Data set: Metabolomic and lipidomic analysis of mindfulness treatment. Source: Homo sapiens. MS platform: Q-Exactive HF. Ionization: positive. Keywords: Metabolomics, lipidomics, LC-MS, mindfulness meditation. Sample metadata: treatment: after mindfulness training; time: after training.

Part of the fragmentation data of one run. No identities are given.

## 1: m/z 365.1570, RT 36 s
1. 80.9484 4
2. 174.1485 23
3. 191.0395 7
4. 207.7674 9
5. 210.9985 3
6. 249.0610 5
7. 270.7366 3
8. 274.9428 3
9. 292.3651 4
10. 365.1555 100

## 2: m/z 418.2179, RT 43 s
1. 91.0546 3
2. 119.0855 100
3. 120.0888 90
4. 121.0922 25
5. 122.0955 3
6. 418.2217 4

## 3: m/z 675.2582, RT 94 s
1. 64.0634 4
2. 86.0965 6
3. 184.0730 49
4. 185.0761 14
5. 675.2598 100

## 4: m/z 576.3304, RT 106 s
1. 119.0855 100
2. 133.0647 17
3. 135.0801 3
4. 184.0733 8
5. 263.1267 7
6. 397.2004 5
7. 531.2722 13

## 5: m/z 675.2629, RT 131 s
1. 86.0969 2
2. 184.0727 15
3. 207.1219 2
4. 207.1449 6
5. 407.1406 53
6. 675.2627 100

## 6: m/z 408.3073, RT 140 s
1. 81.0189 63
2. 89.0601 20
3. 94.0266 24
4. 136.0728 9
5. 150.0888 11
6. 164.1047 10
7. 178.1201 14
8. 195.1222 31
9. 206.1512 13
10. 221.1750 24
11. 236.1615 33
12. 250.1772 100
13. 266.1716 31
14. 406.2917 9

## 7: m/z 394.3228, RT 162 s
1. 53.9942 5
2. 89.0599 5
3. 195.1228 6
4. 394.3220 100

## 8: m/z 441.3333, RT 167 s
1. 119.0854 7
2. 133.0639 11
3. 155.9196 5
4. 325.8814 6
5. 441.3315 100

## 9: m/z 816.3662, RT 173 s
1. 86.0965 15
2. 124.9998 4
3. 184.0728 100
4. 689.4553 13
5. 816.3629 5

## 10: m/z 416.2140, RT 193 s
1. 54.0334 3
2. 82.9393 4
3. 84.0682 3
4. 119.0854 100
5. 120.0889 57
6. 135.0798 13
7. 142.1703 4
8. 208.1942 12
9. 208.2165 8

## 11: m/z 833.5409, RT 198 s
1. 139.0387 14
2. 163.1112 8
3. 195.1008 10
4. 203.1431 5
5. 208.1395 13
6. 219.1739 100
7. 268.0562 8
8. 324.1175 9
9. 598.3502 3

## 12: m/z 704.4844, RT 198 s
1. 86.0966 16
2. 124.9997 8
3. 184.0728 100
4. 208.0661 6
5. 208.0886 4
6. 704.4811 15

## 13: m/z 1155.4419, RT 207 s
1. 333.0277 11
2. 333.0671 8
3. 359.0457 10
4. 399.0737 8
5. 479.0824 4
6. 627.1646 3
7. 667.1953 20
8. 683.2295 100
9. 724.2479 3
10. 1099.3794 42
11. 1155.4434 54

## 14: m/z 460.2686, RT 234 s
1. 89.0596 3
2. 119.0854 100
3. 133.0858 3
4. 135.0800 24
5. 180.0416 3
6. 207.9908 8
7. 208.0134 6
8. 415.2106 18

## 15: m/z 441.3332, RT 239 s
1. 119.0852 5
2. 177.1485 5
3. 207.0585 10
4. 207.0823 20
5. 396.4494 5
6. 441.3305 100

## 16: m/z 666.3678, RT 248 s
1. 57.0704 14
2. 83.0496 3
3. 147.1162 13
4. 159.0796 3
5. 175.0154 3
6. 215.1412 5
7. 223.0513 26
8. 241.0624 3
9. 279.1127 13
10. 433.1521 12
11. 509.1841 16
12. 621.3088 100
13. 666.3657 37

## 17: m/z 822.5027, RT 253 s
1. 95.9327 6
2. 128.0769 6
3. 164.0058 7
4. 203.1437 10
5. 219.1740 100
6. 368.1544 11
7. 386.1673 24
8. 542.3052 6
9. 769.5115 6
10. 809.5353 6
11. 822.4973 79

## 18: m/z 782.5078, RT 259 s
1. 184.0727 10
2. 203.1423 4
3. 217.1576 12
4. 219.1737 100
5. 260.1637 45
6. 260.1935 4
7. 303.1693 11
8. 346.1752 16
9. 564.3398 6

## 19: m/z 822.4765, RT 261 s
1. 152.0066 2
2. 164.0060 6
3. 203.1434 4
4. 219.1737 35
5. 241.1559 3
6. 270.1825 1
7. 282.1468 4
8. 325.1511 5
9. 368.1570 11
10. 370.1741 1
11. 386.1672 3
12. 586.3236 6
13. 822.4833 100

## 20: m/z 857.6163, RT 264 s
1. 74.0606 22
2. 74.0969 100
3. 219.1732 29
4. 414.7766 4

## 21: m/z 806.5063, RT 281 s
1. 152.0062 57
2. 203.1423 13
3. 219.1739 100
4. 241.1549 28
5. 370.1725 58
6. 588.3361 12
7. 617.4244 3
8. 806.5032 92

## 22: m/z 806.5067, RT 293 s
1. 152.0059 58
2. 203.1427 8
3. 207.8184 24
4. 219.1740 100
5. 239.0677 6
6. 241.1553 28
7. 370.1715 53
8. 532.3031 5
9. 563.6912 5
10. 588.3425 8
11. 685.2704 5
12. 694.9937 5
13. 715.3553 6
14. 806.5023 77

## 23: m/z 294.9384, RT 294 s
1. 90.9770 100
2. 158.9635 45
3. 277.2158 10

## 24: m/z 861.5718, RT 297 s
1. 97.0650 19
2. 187.8754 6
3. 205.1582 21
4. 219.1733 100
5. 324.9566 5
6. 334.1749 9
7. 552.3420 22

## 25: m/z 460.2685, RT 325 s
1. 119.0854 100
2. 126.9962 4
3. 135.0801 10
4. 137.8197 5
5. 206.8842 25
6. 206.9082 10
7. 237.2845 5
8. 281.1342 5
9. 415.2094 22

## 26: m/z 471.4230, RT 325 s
1. 88.0762 12
2. 106.0862 4
3. 206.9204 22
4. 227.2000 4
5. 228.2038 4
6. 270.2420 82
7. 271.2452 100
8. 289.2555 4
9. 373.8777 4
10. 393.0713 3
11. 453.4148 3
12. 462.1855 3
13. 471.4275 5

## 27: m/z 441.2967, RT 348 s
1. 65.0068 5
2. 69.9106 5
3. 119.0855 6
4. 190.7952 5
5. 206.9470 28
6. 206.9709 10
7. 207.9236 5
8. 283.1395 6
9. 348.4281 6
10. 441.2968 100

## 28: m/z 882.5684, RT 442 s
1. 86.0968 17
2. 124.9997 11
3. 184.0727 100

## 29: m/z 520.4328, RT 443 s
1. 74.0725 4
2. 87.9414 5
3. 89.0601 6
4. 91.1239 5
5. 153.9065 4
6. 211.1763 4
7. 270.2420 92
8. 298.2729 96
9. 373.4461 4
10. 520.4324 100

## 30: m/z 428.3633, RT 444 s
1. 106.9526 6
2. 164.0831 40
3. 165.0906 100
4. 206.9648 37
5. 428.3635 72

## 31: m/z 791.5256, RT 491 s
1. 82.1149 6
2. 86.0968 56
3. 92.1260 6
4. 146.9818 27
5. 184.0732 85
6. 208.0124 30
7. 342.9366 7
8. 457.8634 6
9. 540.4733 100
10. 664.4675 13
11. 723.5398 69

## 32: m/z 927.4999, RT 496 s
1. 72.0353 4
2. 86.0968 24
3. 146.9815 23
4. 178.7926 4
5. 208.2641 22
6. 238.2560 4
7. 262.1187 5
8. 301.1627 5
9. 525.5248 4
10. 540.4727 73
11. 664.1749 4
12. 664.4644 25
13. 723.5400 100
14. 772.4975 5

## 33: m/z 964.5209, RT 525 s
1. 67.0549 4
2. 81.0700 5
3. 86.0968 34
4. 93.0701 3
5. 95.0857 4
6. 146.9815 52
7. 645.4835 47
8. 769.4706 13
9. 828.3807 5
10. 828.5478 100

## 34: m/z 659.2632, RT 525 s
1. 84.9102 5
2. 85.9393 5
3. 207.1214 46
4. 418.9690 6
5. 430.7991 6
6. 498.3881 8
7. 518.4926 13
8. 659.2664 100

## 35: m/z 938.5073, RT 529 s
1. 67.0549 3
2. 86.0968 30
3. 146.9814 54
4. 209.0898 7
5. 313.2721 3
6. 597.4825 3
7. 619.4698 49
8. 743.4554 9
9. 802.5343 100

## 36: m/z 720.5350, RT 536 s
1. 100.1123 8
2. 104.8925 5
3. 184.0734 29
4. 720.5341 100

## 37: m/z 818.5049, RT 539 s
1. 86.0969 25
2. 124.9998 11
3. 184.0729 100
4. 759.4330 7
5. 818.5101 14

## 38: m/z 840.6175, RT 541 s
1. 86.0967 23
2. 124.9996 11
3. 184.0731 100
4. 398.1218 3
5. 782.5710 11

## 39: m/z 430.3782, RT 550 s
1. 136.0879 6
2. 137.0959 3
3. 164.0827 39
4. 165.0906 87
5. 166.0949 4
6. 205.1213 8
7. 430.3790 100

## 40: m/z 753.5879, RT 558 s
1. 86.0967 18
2. 124.9996 3
3. 184.0728 100
4. 206.9493 14

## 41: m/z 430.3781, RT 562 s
1. 121.0646 3
2. 136.0881 7
3. 137.0961 4
4. 164.0828 32
5. 165.0907 72
6. 166.0945 2
7. 205.1219 6
8. 430.3791 100

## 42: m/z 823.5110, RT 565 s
1. 86.0968 7
2. 184.0727 100
3. 304.8008 6
4. 308.0664 10
5. 325.0931 9
6. 400.8964 7
7. 487.1340 25
8. 599.2552 12
9. 711.3870 10
10. 722.4966 6
11. 823.5018 69

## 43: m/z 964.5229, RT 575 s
1. 86.0970 30
2. 91.0541 3
3. 95.0860 4
4. 146.9813 45
5. 623.4990 9
6. 645.4824 57
7. 769.4738 11
8. 828.5490 100

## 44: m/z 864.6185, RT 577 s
1. 86.0968 20
2. 124.9995 9
3. 184.0729 100
4. 806.5667 18

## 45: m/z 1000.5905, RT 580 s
1. 86.0966 15
2. 124.9995 9
3. 184.0728 100
4. 806.5659 28

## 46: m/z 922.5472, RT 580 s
1. 74.0196 6
2. 86.0968 39
3. 146.9818 50
4. 175.2027 5
5. 209.8298 6
6. 314.2540 6
7. 582.4678 6
8. 671.4984 59
9. 795.4871 8
10. 854.5677 100

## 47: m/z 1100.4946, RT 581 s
1. 86.0968 30
2. 146.9816 35
3. 186.9604 5
4. 455.9331 5
5. 605.9598 6
6. 623.4974 6
7. 645.4855 70
8. 769.4758 11
9. 828.5493 100

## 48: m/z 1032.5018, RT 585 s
1. 86.0969 24
2. 146.9812 40
3. 214.2252 3
4. 553.8270 3
5. 623.4989 6
6. 645.4823 55
7. 769.4776 13
8. 828.5482 100
9. 896.5387 12

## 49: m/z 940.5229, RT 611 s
1. 86.0967 30
2. 146.9813 52
3. 313.2715 6
4. 437.7540 4
5. 489.2314 3
6. 621.4831 42
7. 622.6188 4
8. 745.4690 8
9. 804.5504 100

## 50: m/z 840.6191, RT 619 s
1. 86.0968 24
2. 184.0728 100
3. 237.1155 4
4. 437.2069 4
5. 782.5667 16

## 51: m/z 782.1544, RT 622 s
1. 60.0814 5
2. 86.0968 27
3. 124.9997 14
4. 184.0728 100

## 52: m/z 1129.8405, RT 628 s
1. 86.0967 37
2. 146.9812 42
3. 189.1653 4
4. 542.4890 58
5. 543.4916 24
6. 622.6489 4
7. 647.5007 6
8. 666.4813 37
9. 667.4824 9
10. 725.5545 100
11. 726.5571 35
12. 730.7225 4
13. 830.5641 9
14. 1000.4116 4

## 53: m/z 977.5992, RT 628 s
1. 86.0968 13
2. 124.9995 7
3. 184.0730 100
4. 185.0767 9
5. 471.4357 6
6. 568.7368 6
7. 783.5712 31
8. 798.3734 8

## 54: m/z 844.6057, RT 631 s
1. 82.0653 5
2. 184.0724 10
3. 252.2681 12
4. 264.2678 100
5. 282.2785 6
6. 502.5006 10
7. 520.5050 6
8. 844.6104 22

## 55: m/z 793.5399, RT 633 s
1. 71.0734 6
2. 86.0968 48
3. 87.1001 5
4. 124.9997 10
5. 146.9814 27
6. 184.0728 100
7. 185.0763 20
8. 186.0771 14
9. 542.4896 53
10. 666.4813 13
11. 725.5551 56

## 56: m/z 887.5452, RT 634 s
1. 81.1136 6
2. 86.0969 52
3. 105.9839 6
4. 146.9812 41
5. 184.0720 7
6. 192.7734 6
7. 247.2128 6
8. 568.5059 100
9. 692.4928 27
10. 751.5703 100

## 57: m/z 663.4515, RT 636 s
1. 57.0705 7
2. 101.9363 4
3. 233.2507 4
4. 269.7704 4
5. 327.0759 38
6. 383.1388 41
7. 431.6819 4
8. 439.2016 56
9. 483.8051 4
10. 495.2641 100
11. 551.3298 25
12. 607.3893 35
13. 663.4553 33

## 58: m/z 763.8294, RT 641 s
1. 60.0815 5
2. 86.0969 28
3. 87.1002 12
4. 124.9998 7
5. 127.0035 4
6. 184.0728 100
7. 185.0763 54
8. 186.0778 71
9. 187.0804 16
10. 188.0828 4
11. 263.1935 3

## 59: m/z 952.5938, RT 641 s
1. 86.0969 14
2. 124.9999 8
3. 184.0729 100
4. 758.5680 30

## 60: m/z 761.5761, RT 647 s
1. 60.0814 4
2. 86.0968 20
3. 87.1000 6
4. 124.9997 11
5. 184.0729 100
6. 185.0764 36
7. 186.0774 27
8. 187.0807 4
9. 761.5771 17

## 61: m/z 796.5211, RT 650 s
1. 60.0814 3
2. 86.0968 27
3. 124.9997 9
4. 162.9556 7
5. 184.0730 100
6. 207.0179 7
7. 737.4484 5
8. 796.5297 13

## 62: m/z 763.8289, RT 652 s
1. 60.0816 3
2. 86.0968 30
3. 87.1002 12
4. 120.9660 3
5. 124.9999 13
6. 127.0043 4
7. 184.0730 100
8. 185.0764 52
9. 186.0774 71
10. 187.0810 28
11. 188.0829 7

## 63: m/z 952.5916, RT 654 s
1. 86.0969 15
2. 124.9996 9
3. 184.0729 100
4. 758.5673 32

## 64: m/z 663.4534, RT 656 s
1. 57.0705 18
2. 281.7673 3
3. 308.1312 3
4. 327.0778 54
5. 383.1406 57
6. 439.2028 58
7. 495.2645 100
8. 551.3284 30
9. 607.3912 39
10. 663.4502 31

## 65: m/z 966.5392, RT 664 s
1. 67.0549 3
2. 71.0733 4
3. 81.0701 4
4. 86.0968 33
5. 91.0544 4
6. 93.0700 4
7. 105.0700 3
8. 146.9813 53
9. 341.3051 4
10. 454.1637 3
11. 625.5225 4
12. 647.5016 62
13. 771.4884 6
14. 830.5651 100

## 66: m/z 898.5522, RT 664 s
1. 71.0861 4
2. 81.0709 3
3. 86.0968 41
4. 87.0456 3
5. 91.0548 3
6. 146.9817 62
7. 231.8649 4
8. 625.5167 6
9. 647.5002 59
10. 771.4866 7
11. 830.5640 100

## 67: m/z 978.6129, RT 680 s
1. 86.0968 15
2. 124.9996 8
3. 184.0729 100
4. 784.5824 32

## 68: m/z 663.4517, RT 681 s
1. 57.0705 19
2. 147.1161 3
3. 251.0453 5
4. 327.0769 59
5. 383.1393 55
6. 439.2019 62
7. 495.2645 100
8. 551.3273 28
9. 607.3895 45
10. 663.4517 34

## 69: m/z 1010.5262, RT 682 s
1. 86.0969 27
2. 111.0972 5
3. 129.0569 5
4. 146.9816 52
5. 415.1303 5
6. 601.5176 6
7. 623.4998 43
8. 747.4876 7
9. 806.5654 100

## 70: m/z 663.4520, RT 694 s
1. 57.0705 15
2. 147.1159 3
3. 251.0456 5
4. 327.0770 54
5. 383.1392 50
6. 439.2021 58
7. 495.2645 100
8. 551.3273 31
9. 607.3891 40
10. 663.4526 41

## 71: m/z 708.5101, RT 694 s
1. 57.0704 10
2. 327.0769 24
3. 383.1393 46
4. 439.2017 51
5. 495.2644 100
6. 551.3267 45
7. 607.3891 29
8. 663.4518 79
9. 708.5094 14

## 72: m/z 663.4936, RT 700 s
1. 57.0705 13
2. 251.0466 6
3. 327.0770 43
4. 383.1395 44
5. 439.2018 55
6. 495.2649 100
7. 551.3275 36
8. 607.3890 47
9. 663.4910 89

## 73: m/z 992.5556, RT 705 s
1. 86.0968 29
2. 91.0544 3
3. 146.9815 39
4. 651.5400 6
5. 673.5151 46
6. 797.5004 9
7. 856.5801 100

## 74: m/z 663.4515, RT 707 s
1. 57.0704 12
2. 327.0769 42
3. 383.1392 47
4. 439.2018 56
5. 495.2649 100
6. 551.3270 29
7. 607.3903 42
8. 663.4566 34

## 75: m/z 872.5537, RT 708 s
1. 71.0732 8
2. 86.0967 100
3. 162.9548 32
4. 184.0726 8
5. 224.9183 5
6. 344.7661 6
7. 387.0780 6
8. 813.4733 27
9. 824.1747 6
10. 872.5490 92

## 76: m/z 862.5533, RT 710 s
1. 86.0967 32
2. 124.9997 8
3. 146.9813 25
4. 184.0729 100
5. 185.0760 6
6. 589.5158 5
7. 611.5020 10
8. 794.5673 26

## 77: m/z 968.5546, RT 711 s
1. 69.0155 5
2. 86.0966 33
3. 146.9814 67
4. 192.8690 6
5. 259.2851 6
6. 300.0684 6
7. 627.5262 7
8. 649.5113 39
9. 832.5806 100

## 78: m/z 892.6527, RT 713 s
1. 86.0967 20
2. 124.9992 5
3. 184.0729 100
4. 191.0633 4
5. 513.9231 5
6. 821.2789 4
7. 834.5911 25

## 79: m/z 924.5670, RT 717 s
1. 81.0702 4
2. 86.0967 26
3. 146.9814 44
4. 651.5323 6
5. 673.5148 48
6. 797.5069 8
7. 856.5800 100

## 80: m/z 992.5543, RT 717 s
1. 71.0732 3
2. 86.0968 30
3. 146.9814 41
4. 206.8462 5
5. 206.8698 6
6. 651.5325 6
7. 673.5154 43
8. 797.5037 13
9. 856.5803 100

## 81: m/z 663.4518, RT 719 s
1. 57.0706 16
2. 327.0771 40
3. 383.1397 40
4. 439.2018 57
5. 495.2647 100
6. 551.3286 32
7. 607.3888 40
8. 663.4537 37

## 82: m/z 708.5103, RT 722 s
1. 57.0705 7
2. 73.0289 5
3. 327.0784 30
4. 383.1393 32
5. 439.1998 45
6. 495.2635 100
7. 551.3282 54
8. 607.3925 30
9. 663.4513 87
10. 701.9186 6
11. 708.4999 24

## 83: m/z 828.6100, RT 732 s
1. 60.0814 4
2. 86.0967 19
3. 124.9996 11
4. 184.0729 100
5. 828.6116 11

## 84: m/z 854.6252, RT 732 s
1. 86.0968 16
2. 124.9998 10
3. 184.0729 100
4. 854.6165 13

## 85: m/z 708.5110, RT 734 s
1. 57.0705 4
2. 58.0220 4
3. 207.0834 32
4. 327.0780 33
5. 339.3441 5
6. 383.1393 52
7. 439.2027 51
8. 452.1508 5
9. 495.2645 100
10. 551.3266 35
11. 607.3871 35
12. 640.4993 6
13. 663.4504 90
14. 708.5094 16

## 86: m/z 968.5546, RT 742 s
1. 86.0968 36
2. 91.0546 5
3. 95.0853 4
4. 146.9814 54
5. 341.3027 4
6. 649.5150 52
7. 773.5064 12
8. 832.5806 100

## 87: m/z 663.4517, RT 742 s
1. 57.0704 14
2. 193.0931 3
3. 206.8494 24
4. 210.7755 3
5. 327.0771 43
6. 347.8762 3
7. 383.1387 40
8. 439.2015 58
9. 495.2645 100
10. 551.3265 36
11. 607.3879 54
12. 663.4512 35

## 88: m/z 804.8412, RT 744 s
1. 60.0813 4
2. 86.0968 28
3. 124.9997 14
4. 184.0729 100

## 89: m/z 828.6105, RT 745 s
1. 86.0967 20
2. 124.9997 9
3. 184.0728 100
4. 828.6060 11

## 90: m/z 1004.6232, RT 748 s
1. 86.0968 19
2. 124.9995 10
3. 184.0729 100
4. 810.5984 31

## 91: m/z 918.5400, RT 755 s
1. 71.0735 3
2. 86.0967 30
3. 95.0858 4
4. 146.9813 65
5. 577.5170 14
6. 599.4953 24
7. 723.4892 9
8. 782.5655 100
